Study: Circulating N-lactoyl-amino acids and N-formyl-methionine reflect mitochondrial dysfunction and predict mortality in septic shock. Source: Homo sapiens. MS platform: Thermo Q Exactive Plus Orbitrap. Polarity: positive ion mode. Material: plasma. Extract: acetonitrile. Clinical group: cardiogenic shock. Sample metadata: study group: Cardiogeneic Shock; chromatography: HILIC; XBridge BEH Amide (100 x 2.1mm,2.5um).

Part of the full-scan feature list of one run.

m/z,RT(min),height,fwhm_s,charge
742.574,1.52,3.5e6,7,1
758.570,1.54,2.3e8,6,1
786.600,1.54,5.3e7,8,1
617.999,1.54,2.9e7,6,1
84.284,1.54,1.4e7,5,-
756.554,1.54,7.1e6,7,1
84.395,1.54,6.6e6,5,1
87.062,1.54,5.0e6,5,-
716.479,1.54,2.9e6,6,2
772.585,1.54,2.8e6,6,1
744.589,1.54,2.6e6,8,1
87.174,1.54,2.0e6,7,-
694.466,1.54,1.7e6,7,2
84.619,1.54,1.6e6,3,-
768.554,1.54,1.4e6,7,1
87.510,1.54,1.2e6,5,1
760.584,1.56,9.4e7,7,1
294.160,1.56,2.2e7,5,1
732.554,1.56,1.1e7,7,1
84.508,1.56,4.0e6,6,-
738.492,1.56,3.8e6,5,2
746.605,1.56,1.8e6,9,1
744.553,1.56,1.7e6,6,1
730.538,1.56,1.6e6,6,1
746.568,1.56,1.3e6,7,1
195.088,1.58,2.8e7,6,1
734.568,1.58,4.2e6,8,1
782.518,1.58,3.5e6,5,2
706.538,1.58,1.3e6,6,1
633.994,1.60,1.2e7,5,1
615.742,1.60,6.1e6,5,3
601.067,1.60,5.9e6,5,3
586.391,1.60,5.3e6,6,3
826.544,1.60,5.1e6,5,2
630.418,1.60,5.0e6,5,3
804.530,1.60,4.9e6,6,2
848.557,1.60,4.8e6,6,2
346.201,1.60,4.4e6,5,1
645.093,1.60,4.2e6,5,3
870.570,1.60,4.0e6,5,2
892.583,1.60,3.4e6,5,2
571.716,1.60,3.3e6,5,3
659.768,1.60,2.8e6,5,3
914.597,1.60,2.4e6,6,2
631.979,1.60,2.2e6,5,1
184.073,1.60,2.0e6,16,1
689.119,1.60,1.9e6,5,3
557.041,1.60,1.6e6,6,3
774.563,1.60,1.4e6,5,1
114.091,1.62,2.4e7,8,1
703.575,1.62,2.2e7,6,1
426.358,1.62,1.9e7,5,1
701.559,1.62,1.6e7,5,1
207.149,1.62,1.4e7,7,-
403.361,1.62,1.3e7,5,1
400.342,1.62,9.2e6,5,-
424.342,1.62,7.8e6,5,-
212.082,1.62,7.8e6,12,1
675.543,1.62,5.5e6,5,1
398.326,1.62,4.4e6,5,-
472.218,1.62,4.1e6,5,-
729.590,1.62,4.0e6,6,1
811.666,1.62,3.1e6,7,1
689.559,1.62,2.3e6,5,-
674.444,1.62,2.0e6,5,3
428.375,1.62,1.4e6,5,-
785.650,1.62,1.3e6,6,1
675.271,1.62,1.3e6,6,-
381.367,1.64,1.6e7,5,1
372.311,1.64,2.7e6,5,1
370.295,1.66,7.4e6,6,1
480.345,1.66,1.3e6,5,1
524.371,1.68,2.5e7,6,1
583.255,1.68,2.9e6,6,1
299.139,1.68,2.6e6,6,1
568.340,1.68,2.4e6,6,1
522.356,1.70,3.6e7,5,1
544.340,1.70,2.1e7,5,1
368.279,1.70,5.6e6,5,1
546.356,1.70,2.9e6,6,1
510.355,1.70,1.5e6,6,1
520.340,1.72,3.8e7,6,1
344.279,1.72,5.6e6,5,1
542.323,1.72,1.5e6,5,1
496.340,1.74,1.0e8,6,1
526.293,1.74,2.0e6,6,1
518.322,1.74,1.9e6,6,1
342.264,1.76,6.3e6,6,1
502.293,1.76,3.3e6,6,1
494.324,1.76,2.7e6,6,1
137.071,1.78,1.8e6,26,1
424.342,1.82,2.1e6,6,1
403.361,1.84,3.8e6,7,1
400.342,1.84,2.7e6,6,1
181.072,1.84,1.9e6,13,1
398.326,1.84,1.3e6,7,1
675.543,1.84,1.3e6,8,1
100.076,1.86,1.8e6,10,1
245.070,1.90,9.7e7,12,1
381.367,1.90,5.3e6,12,1
370.295,1.90,2.7e6,18,1
126.012,1.90,2.1e6,12,-
123.055,1.92,1.2e6,5,-
344.228,1.98,4.2e6,15,1
300.202,1.98,2.0e6,13,1
239.149,1.98,1.7e6,13,1
195.123,1.98,1.4e6,11,1
476.307,2.00,7.0e6,17,1
432.280,2.00,6.1e6,16,1
388.254,2.00,5.5e6,16,1
118.086,2.02,1.3e6,18,-
126.091,2.08,1.3e6,12,-
185.129,2.10,1.8e7,13,1
564.359,2.10,8.0e6,18,1
335.223,2.10,2.1e6,18,2
244.191,2.10,2.1e6,19,1
520.338,2.12,1.2e7,27,-
608.385,2.12,7.0e6,17,1
652.411,2.12,5.0e6,19,1
377.233,2.12,3.6e6,21,2
648.380,2.12,3.4e6,19,1
604.354,2.12,3.1e6,18,1
243.055,2.12,2.8e6,42,1
692.406,2.12,2.7e6,19,1
560.328,2.12,2.7e6,18,1
212.118,2.12,2.1e6,17,1
226.180,2.12,2.0e6,18,-
355.220,2.12,1.9e6,19,2
516.302,2.12,1.9e6,17,1
736.432,2.12,1.8e6,21,1
399.748,2.12,1.6e6,21,2
740.464,2.12,1.6e6,19,1
780.458,2.12,1.3e6,21,1
357.236,2.16,4.7e6,19,2
379.249,2.16,4.6e6,22,2
342.264,2.16,4.1e6,22,-
696.437,2.16,2.8e6,19,1
544.340,2.18,5.2e6,23,-
399.246,2.18,4.5e6,21,-
421.259,2.18,3.8e6,19,2
401.764,2.18,1.4e6,19,1
524.371,2.24,6.4e6,23,1
401.262,2.24,3.7e6,22,-
545.343,2.24,1.6e6,23,-
496.340,2.26,3.7e7,21,1
153.066,2.26,1.8e7,15,1
522.356,2.26,8.1e6,23,1
521.342,2.26,3.2e6,27,-
443.272,2.26,2.9e6,19,2
423.275,2.26,2.6e6,21,1
445.288,2.26,1.6e6,21,2
502.293,2.26,1.4e6,23,1
465.286,2.28,2.3e6,21,2
130.086,2.30,9.5e6,13,1
316.248,2.30,8.1e6,24,1
487.299,2.30,1.4e6,22,2
494.324,2.30,1.4e6,22,1
518.322,2.32,2.3e6,18,1
314.233,2.40,6.6e6,21,1
310.201,2.80,5.2e6,21,1
128.082,2.80,4.5e6,10,1
291.236,2.84,1.7e7,18,1
288.217,2.84,6.8e6,20,1
647.974,2.86,1.2e6,17,1
180.066,2.92,4.2e6,22,1
105.034,2.92,3.7e6,22,1
137.071,2.94,2.0e6,29,1
308.085,2.98,2.3e6,10,1
583.255,2.98,1.5e6,24,1
224.029,2.98,1.4e6,20,1
324.059,2.98,1.2e6,11,1
305.086,3.00,4.1e6,10,1
151.061,3.00,3.0e6,11,1
321.059,3.00,1.7e6,10,1
283.104,3.00,1.4e6,11,1
540.330,3.04,2.2e6,17,2
518.317,3.04,1.3e6,17,-
562.343,3.06,3.6e6,17,2
159.028,3.12,1.3e7,7,1
175.002,3.12,3.3e6,7,1
295.066,3.12,2.4e6,6,1
137.046,3.16,5.2e7,6,1
286.201,3.16,2.1e7,13,1
606.369,3.16,7.8e6,14,2
584.356,3.16,5.3e6,17,2
247.144,3.16,2.2e6,11,1
250.105,3.18,1.5e7,6,1
650.395,3.18,1.2e7,14,2
672.408,3.18,1.2e7,15,2
628.382,3.18,1.0e7,14,2
468.959,3.18,1.9e6,15,-
113.035,3.20,2.9e6,7,-
136.048,3.22,4.1e6,9,-
105.034,3.22,1.5e6,9,-
114.062,3.24,4.9e6,6,1
249.107,3.24,1.5e6,8,-
694.421,3.26,1.1e7,15,2
332.243,3.26,1.7e6,12,1
114.066,3.28,9.2e8,12,1
227.125,3.28,1.3e8,8,1
115.069,3.28,4.1e7,10,1
115.063,3.28,1.1e7,10,1
716.434,3.28,1.0e7,14,2
738.447,3.28,7.9e6,13,2
498.310,3.28,5.5e6,13,3
483.634,3.28,4.2e6,14,3
228.122,3.28,2.7e6,8,-
339.141,3.28,1.7e6,8,1
469.293,3.28,1.4e6,14,-
512.985,3.30,5.8e6,12,3
760.460,3.30,5.1e6,12,2
114.062,3.32,5.8e6,9,1
527.661,3.32,5.6e6,14,3
542.336,3.33,4.6e6,17,3
782.474,3.33,3.4e6,13,2
557.011,3.33,3.3e6,18,3
804.487,3.33,2.4e6,14,2
166.072,3.35,7.1e6,9,1
826.500,3.35,1.3e6,19,2
115.050,3.37,1.6e6,5,-
571.687,3.41,2.4e6,19,3
312.130,3.41,1.5e6,10,-
586.362,3.41,1.5e6,19,3
260.186,3.43,7.3e6,9,1
247.092,3.43,2.8e6,7,1
100.112,3.46,1.3e6,5,1
257.150,3.46,1.3e6,9,1
271.093,3.48,5.4e6,9,1
116.107,3.48,1.3e6,5,-
181.053,3.56,3.9e6,9,1
227.175,3.60,1.2e6,6,1
245.150,3.62,2.0e6,6,1
547.305,3.62,1.3e6,6,1
243.134,3.64,7.0e6,6,1
336.053,3.64,1.6e6,18,-
414.300,3.64,1.3e6,7,1
265.118,3.68,7.1e7,5,1
130.050,3.68,7.7e6,6,1
713.067,3.68,6.2e6,15,1
711.070,3.68,4.9e6,16,1
338.050,3.68,3.4e6,18,-
717.061,3.68,2.7e6,16,1
709.073,3.68,2.6e6,16,1
340.047,3.68,2.6e6,18,-
446.054,3.68,2.1e6,17,-
444.057,3.68,1.9e6,17,-
84.044,3.68,1.8e6,6,-
248.092,3.68,1.6e6,5,1
280.154,3.68,1.6e6,7,1
100.051,3.68,1.5e6,10,1
332.243,3.68,1.5e6,8,1
448.051,3.68,1.2e6,17,-
304.212,3.72,4.3e6,7,1
74.096,3.72,2.5e6,7,1
170.118,3.72,1.6e6,4,1
130.061,3.76,4.3e6,8,1
121.028,3.78,3.9e6,5,1
196.061,3.78,1.9e6,11,1
255.227,3.80,3.7e7,7,1
146.027,3.84,5.3e6,7,1
266.139,3.84,1.2e6,7,1
143.107,3.86,3.2e6,5,1
309.133,3.86,3.0e6,5,1
137.046,3.86,2.5e6,5,1
246.170,3.88,4.8e6,9,1
331.115,3.88,1.7e6,5,1
550.265,3.88,1.4e6,5,1
388.114,3.92,1.9e7,8,1
212.082,3.92,5.0e6,6,1
461.906,3.97,1.5e6,8,1
118.123,4.05,4.2e6,6,1
205.097,4.07,3.7e7,7,1
188.071,4.07,2.4e7,7,1
249.061,4.07,1.4e6,7,1
159.092,4.07,1.3e6,6,1
259.050,4.09,8.4e7,5,1
175.071,4.09,2.6e7,7,1
227.079,4.09,5.9e6,7,1
243.053,4.09,4.2e6,7,1
281.031,4.09,2.8e6,6,-
118.065,4.09,1.6e6,5,1
126.012,4.09,1.6e6,5,-
166.086,4.11,2.0e8,6,1
131.049,4.11,1.4e6,7,-
120.081,4.13,8.6e7,7,1
235.173,4.13,4.1e7,6,1
209.092,4.13,8.8e6,6,1
593.333,4.13,8.6e6,7,1
103.054,4.13,5.9e6,7,1
595.349,4.13,5.1e6,7,1
192.105,4.13,4.0e6,6,1
231.074,4.13,3.9e6,6,1
175.079,4.13,2.4e6,6,1
149.060,4.13,1.8e6,7,1
210.050,4.13,1.8e6,8,1
192.065,4.13,1.6e6,7,1
622.364,4.13,1.4e6,5,1
232.154,4.15,8.1e6,7,1
646.416,4.15,1.8e6,6,1
534.312,4.15,1.8e6,6,1
578.338,4.15,1.5e6,6,1
303.095,4.15,1.3e6,5,1
281.113,4.15,1.3e6,5,-
490.286,4.17,1.8e6,5,1
591.317,4.19,1.6e6,11,1
446.259,4.19,1.5e6,5,1
86.096,4.24,5.1e7,4,1
87.100,4.24,3.0e6,6,-
358.207,4.24,1.6e6,5,1
132.102,4.26,1.8e8,6,1
133.105,4.26,1.2e7,6,1
118.086,4.26,2.1e6,47,-
314.181,4.26,1.6e6,5,1
86.096,4.28,4.0e7,7,1
115.087,4.28,2.9e6,8,1
267.059,4.30,7.7e6,7,1
241.070,4.34,1.2e7,6,2
481.132,4.34,9.7e6,8,1
503.114,4.34,5.7e6,7,1
94.065,4.34,4.6e6,10,1
276.181,4.34,2.4e6,6,1
202.119,4.34,1.5e6,8,1
242.100,4.36,2.8e6,5,1
220.118,4.36,2.7e6,6,1
337.176,4.36,1.2e6,11,1
246.108,4.38,5.3e6,6,1
132.102,4.42,1.5e8,5,1
86.096,4.44,7.0e7,6,1
87.100,4.44,3.8e6,7,1
176.066,4.44,1.4e6,7,-
172.097,4.46,3.2e6,6,1
130.086,4.46,1.3e6,7,-
86.060,4.48,1.4e6,6,-
186.112,4.48,1.4e6,5,1
104.107,4.50,2.2e6,4,-
86.060,4.53,2.0e7,4,1
146.081,4.53,1.1e7,5,1
168.063,4.53,9.0e6,5,1
244.079,4.53,8.1e6,8,1
139.050,4.53,3.9e6,5,1
175.058,4.53,1.9e6,6,1
260.053,4.53,1.4e6,7,1
221.158,4.55,3.6e7,6,1
218.139,4.55,1.4e7,6,1
114.055,4.55,1.8e6,8,1
150.058,4.57,4.3e7,6,1
133.032,4.57,1.2e7,6,1
104.053,4.57,4.1e6,6,1
246.095,4.57,2.2e6,5,-
503.114,4.61,7.2e6,6,1
374.035,4.61,3.2e6,6,1
519.088,4.61,1.2e6,5,1
241.070,4.63,4.9e7,7,2
481.132,4.63,4.4e7,6,1
242.068,4.63,3.9e6,7,2
118.081,4.63,1.2e6,5,-
235.165,4.65,5.6e7,5,1
257.147,4.65,3.7e7,6,1
221.186,4.65,1.3e7,6,1
273.121,4.65,1.7e6,5,1
283.163,4.65,1.5e6,6,-
118.086,4.67,4.9e8,7,1
119.090,4.67,2.8e7,7,1
144.102,4.67,2.5e7,7,1
140.068,4.67,1.4e7,7,1
261.181,4.67,5.0e6,6,-
156.042,4.67,2.1e6,7,1
145.105,4.67,1.8e6,8,1
176.139,4.71,7.7e6,10,1
86.096,4.73,1.3e6,10,-
134.118,4.75,4.0e6,5,1
94.065,4.75,1.6e6,5,1
104.107,4.77,1.7e8,10,1
105.110,4.77,9.1e6,10,1
123.044,4.77,3.1e6,4,1
182.081,4.79,6.9e7,7,1
165.055,4.79,1.3e7,6,1
136.076,4.79,1.1e7,6,1
168.063,4.79,3.2e6,5,1
411.049,4.79,2.6e6,7,1
119.049,4.79,2.0e6,7,1
147.044,4.79,1.6e6,5,1
204.063,4.79,1.2e6,5,-
138.055,4.82,1.9e8,7,1
486.187,4.82,5.8e6,6,1
72.081,4.82,4.5e6,4,-
160.037,4.82,4.1e6,5,1
196.108,4.82,1.9e6,6,1
110.060,4.84,2.9e6,6,1
180.049,4.84,2.2e6,7,1
169.986,4.84,1.3e6,7,-
160.097,4.88,9.1e6,6,1
212.103,4.88,5.4e6,6,1
243.101,4.88,1.7e6,5,-
158.067,4.88,1.4e6,8,-
126.022,4.90,5.4e7,6,1
72.081,4.90,2.1e7,6,1
262.165,4.90,1.3e6,5,1
523.048,4.90,1.2e6,7,1
171.076,4.92,6.4e6,4,1
